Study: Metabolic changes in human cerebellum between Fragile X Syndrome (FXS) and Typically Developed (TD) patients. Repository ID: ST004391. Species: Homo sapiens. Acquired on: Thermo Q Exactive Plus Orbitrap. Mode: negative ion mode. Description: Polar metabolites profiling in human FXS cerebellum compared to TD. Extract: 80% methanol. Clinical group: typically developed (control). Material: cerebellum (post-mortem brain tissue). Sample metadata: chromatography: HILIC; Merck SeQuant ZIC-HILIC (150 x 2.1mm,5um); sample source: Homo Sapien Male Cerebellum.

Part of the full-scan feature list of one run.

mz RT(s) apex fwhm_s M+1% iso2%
247.059 486 4.0e4 9 - -
126.055 486 3.3e4 19 - -
389.170 486 3.2e4 10 12 -
187.965 486 3.1e4 7 - -
319.091 486 3.0e4 10 - -
274.078 487 2.3e5 10 10 -
399.132 487 5.4e4 9 26 -
374.032 488 4.6e4 13 15 -
204.033 488 4.3e4 13 - -
452.139 488 3.3e4 17 - -
128.034 489 1.6e5 6 - -
71.012 489 1.1e5 43 - -
125.017 489 7.0e4 10 - -
311.008 489 6.2e4 11 - -
139.006 489 2.8e4 12 - -
115.050 489 2.7e4 9 - -
463.121 489 2.5e4 6 - -
357.152 489 2.0e5 6 15 -
295.033 489 3.2e4 6 - -
126.002 491 1.6e5 4 - -
277.059 491 1.3e5 5 - -
381.111 491 8.2e4 7 11 -
402.165 491 5.4e4 5 - -
230.039 491 4.6e4 5 - -
101.932 491 3.7e4 11 - -
385.147 491 3.4e4 7 29 -
293.033 491 3.1e4 6 - -
451.165 491 3.0e4 4 - -
228.081 491 3.0e4 10 - -
145.013 491 2.6e4 10 - -
209.030 491 2.6e4 7 - -
311.110 491 2.4e4 9 - -
304.071 491 6.7e4 7 - -
314.088 491 5.2e4 6 - -
294.029 492 2.2e5 11 - -
336.097 492 1.9e5 7 9 12
87.007 492 1.5e5 24 - -
208.985 492 1.3e5 7 - -
142.998 492 1.3e5 35 - -
337.089 492 1.1e5 10 21 -
277.974 492 5.3e4 8 - -
356.051 492 3.3e4 10 - -
382.551 492 3.2e4 9 - -
276.987 492 3.1e4 9 - -
245.089 492 3.1e4 12 - -
110.024 492 3.0e4 67 - -
183.986 492 3.0e4 6 - -
230.971 492 2.7e4 6 - -
284.980 492 2.6e4 4 - -
132.922 492 2.5e4 6 - -
313.113 492 9.4e4 6 12 -
355.003 492 3.0e4 6 - -
200.997 494 2.3e5 9 - -
167.043 494 1.7e5 17 - -
244.987 494 1.6e5 7 - -
173.008 494 1.5e5 35 - -
319.078 494 1.1e5 10 13 -
301.998 494 9.3e4 6 15 -
294.976 494 8.4e4 7 7 -
308.033 494 4.7e4 10 - -
436.113 494 4.5e4 9 - -
183.017 494 4.4e4 9 - -
270.077 494 4.2e4 4 - -
288.930 494 3.7e4 6 - -
356.150 494 2.8e4 9 - -
172.105 494 2.7e4 20 - -
142.050 494 2.6e4 20 - -
364.092 494 9.5e4 6 10 -
335.096 494 8.8e4 19 - -
327.087 494 3.3e4 6 - -
84.008 495 2.3e5 146 - -
292.059 495 1.9e5 15 7 -
365.136 495 6.9e4 14 28 -
146.058 495 6.9e4 14 - -
451.011 495 6.1e4 13 33 47
131.060 495 5.1e4 49 - -
472.066 495 3.9e4 8 37 42
309.110 495 3.9e4 19 - -
124.000 495 3.7e4 13 - -
166.022 495 3.3e4 35 - -
445.982 495 3.2e4 8 - -
302.009 495 3.1e4 6 - -
439.056 495 2.5e4 14 - -
291.953 495 1.3e5 20 - -
471.071 495 8.8e4 7 - -
320.066 495 5.2e4 13 - -
124.010 496 1.1e5 13 - -
113.034 496 1.0e5 9 - -
131.034 496 9.0e4 22 - -
145.066 496 7.1e4 9 - -
218.992 496 5.1e4 13 - -
335.943 496 4.4e4 18 - -
201.965 496 3.7e4 10 - -
175.011 496 3.5e4 6 - -
314.019 496 2.9e4 6 - -
93.000 496 2.8e4 30 - -
293.052 496 2.8e4 10 - -
101.071 496 2.6e4 12 - -
343.083 497 6.7e4 12 - -
298.024 498 1.0e5 13 - -
367.052 498 6.8e4 10 - -
145.067 498 6.4e4 13 - -
149.986 498 5.7e4 9 - -
341.073 498 4.9e4 10 - -
540.055 498 3.7e4 17 - -
125.034 498 2.8e4 20 - -
111.044 498 2.7e4 6 - -
429.957 498 1.1e5 11 - -
253.002 498 3.7e4 9 - -
487.201 498 2.6e4 10 - -
275.950 499 2.0e5 13 26 -
79.956 499 1.8e5 13 - -
125.006 499 1.6e5 13 - -
87.044 499 1.5e5 248 - -
499.052 499 1.4e5 9 12 26
190.035 499 1.3e5 13 - -
272.956 499 1.1e5 13 6 9
111.008 499 1.0e5 25 - -
521.034 499 8.7e4 9 14 18
359.043 499 8.5e4 6 20 -
322.022 499 6.9e4 11 - -
430.954 499 6.0e4 10 - -
276.948 499 5.9e4 14 - -
125.003 499 5.8e4 14 - -
365.036 499 5.2e4 7 - -
189.003 499 5.0e4 9 - -
624.067 499 4.8e4 8 17 23
358.047 499 3.4e4 7 - -
554.972 499 3.1e4 9 - -
199.097 499 3.1e4 38 - -
396.019 499 2.6e4 9 - -
385.063 499 2.6e4 10 - -
100.003 499 2.5e4 6 - -
394.099 500 5.0e4 9 34 -
537.008 500 3.4e4 12 - -
543.017 500 3.2e4 12 - -
646.049 500 2.8e4 9 - -
379.069 500 2.6e4 7 - -
238.020 501 1.3e5 16 - -
99.008 501 1.0e5 25 - -
431.952 501 7.2e4 11 19 -
167.996 501 6.8e4 12 - -
576.954 501 5.9e4 11 27 54
102.018 501 5.6e4 12 - -
270.158 501 3.9e4 14 - -
325.996 501 3.5e4 10 - -
253.031 501 3.4e4 14 - -
197.937 501 3.4e4 14 - -
145.013 501 3.0e4 10 - -
122.024 501 2.9e4 19 - -
286.978 502 1.3e5 15 - -
242.151 502 6.1e4 14 - -
112.987 502 5.8e4 14 - -
149.060 502 4.0e4 198 - -
257.078 502 3.3e4 13 - -
155.070 502 3.2e4 29 - -
305.063 502 2.9e4 16 - -
225.061 502 5.5e4 19 - -
592.928 502 2.7e4 12 - -
290.945 504 2.1e5 16 9 -
236.005 504 1.5e5 20 - -
163.999 504 6.8e4 17 - -
205.922 504 6.6e4 16 - -
226.996 504 5.9e4 22 - -
662.103 504 5.4e4 14 - -
418.001 504 5.0e4 13 - -
224.932 504 3.3e4 16 - -
323.074 504 2.7e4 15 - -
317.992 504 9.2e4 7 11 -
466.124 505 1.7e5 10 16 -
273.943 505 1.3e5 24 - -
285.073 505 7.6e4 12 16 -
263.925 505 5.4e4 10 - -
255.019 505 4.1e4 19 - -
83.013 505 4.0e4 32 - -
370.930 505 3.1e4 13 - -
308.956 505 2.9e4 21 - -
230.971 505 2.8e4 9 - -
115.050 505 2.8e4 15 - -
241.917 505 3.1e4 17 - -
113.034 507 1.6e5 12 - -
204.976 507 1.2e5 17 - -
76.969 507 8.9e4 72 - -
114.019 507 8.4e4 20 - -
313.071 507 5.9e4 8 - -
272.935 507 5.3e4 9 - -
168.970 507 4.8e4 10 - -
255.932 507 3.3e4 23 - -
127.039 507 2.7e4 13 - -
278.043 507 6.6e4 9 - -
109.040 508 2.0e5 9 - -
132.056 508 1.7e5 12 - -
341.109 508 1.4e5 17 20 -
208.985 508 9.4e4 10 - -
120.056 508 7.3e4 12 - -
236.870 508 7.0e4 17 - -
163.062 508 7.0e4 12 - -
91.029 508 6.8e4 4 - -
136.051 508 6.8e4 12 - -
116.079 508 5.4e4 138 - -
